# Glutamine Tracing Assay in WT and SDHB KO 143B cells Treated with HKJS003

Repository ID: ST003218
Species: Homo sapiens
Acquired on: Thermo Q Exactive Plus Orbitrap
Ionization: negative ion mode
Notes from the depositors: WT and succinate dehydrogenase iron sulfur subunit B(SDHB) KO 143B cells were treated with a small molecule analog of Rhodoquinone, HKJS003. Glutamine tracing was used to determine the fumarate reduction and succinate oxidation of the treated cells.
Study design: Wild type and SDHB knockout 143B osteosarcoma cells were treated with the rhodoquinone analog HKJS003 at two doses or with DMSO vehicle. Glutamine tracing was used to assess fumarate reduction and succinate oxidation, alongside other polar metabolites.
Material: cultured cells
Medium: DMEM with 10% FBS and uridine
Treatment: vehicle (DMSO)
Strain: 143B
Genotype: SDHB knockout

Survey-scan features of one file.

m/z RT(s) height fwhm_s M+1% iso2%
245.078 496 1.2e5 6 - -
230.068 496 1.1e5 3 - -
252.101 496 1.1e5 7 - -
251.105 496 1.1e5 14 - -
99.044 496 1.0e5 6 - -
126.055 496 9.1e4 36 - -
105.050 496 8.8e4 10 - -
222.074 496 8.5e4 10 - -
375.951 496 8.0e4 10 - -
408.012 496 6.7e4 10 - -
226.085 496 6.5e4 6 - -
283.075 496 6.4e4 13 - -
227.165 496 5.9e4 6 - -
254.105 496 5.6e4 4 - -
492.121 496 5.4e4 7 - -
486.088 496 5.1e4 13 - -
125.004 497 3.0e5 18 - -
133.064 497 2.6e5 13 - -
150.078 497 2.5e5 14 - -
136.055 497 2.0e5 6 - -
103.047 497 1.9e5 14 - -
514.153 497 1.7e5 10 - -
298.157 497 1.6e5 14 - -
150.072 497 1.5e5 11 - -
265.148 497 1.4e5 13 8 -
257.078 497 1.3e5 10 7 -
165.019 497 1.2e5 34 - -
321.123 497 1.2e5 11 - -
114.035 497 1.1e5 8 - -
286.978 497 9.7e4 14 - -
236.096 497 9.3e4 16 - -
280.106 497 7.5e4 10 - -
347.060 497 5.1e4 4 - -
815.183 499 3.9e5 8 34 -
190.073 499 3.9e5 20 - -
158.046 499 3.5e5 17 - -
185.082 499 3.4e5 20 - -
193.066 499 3.4e5 7 - -
213.089 499 3.4e5 21 - -
225.089 499 3.3e5 3 - -
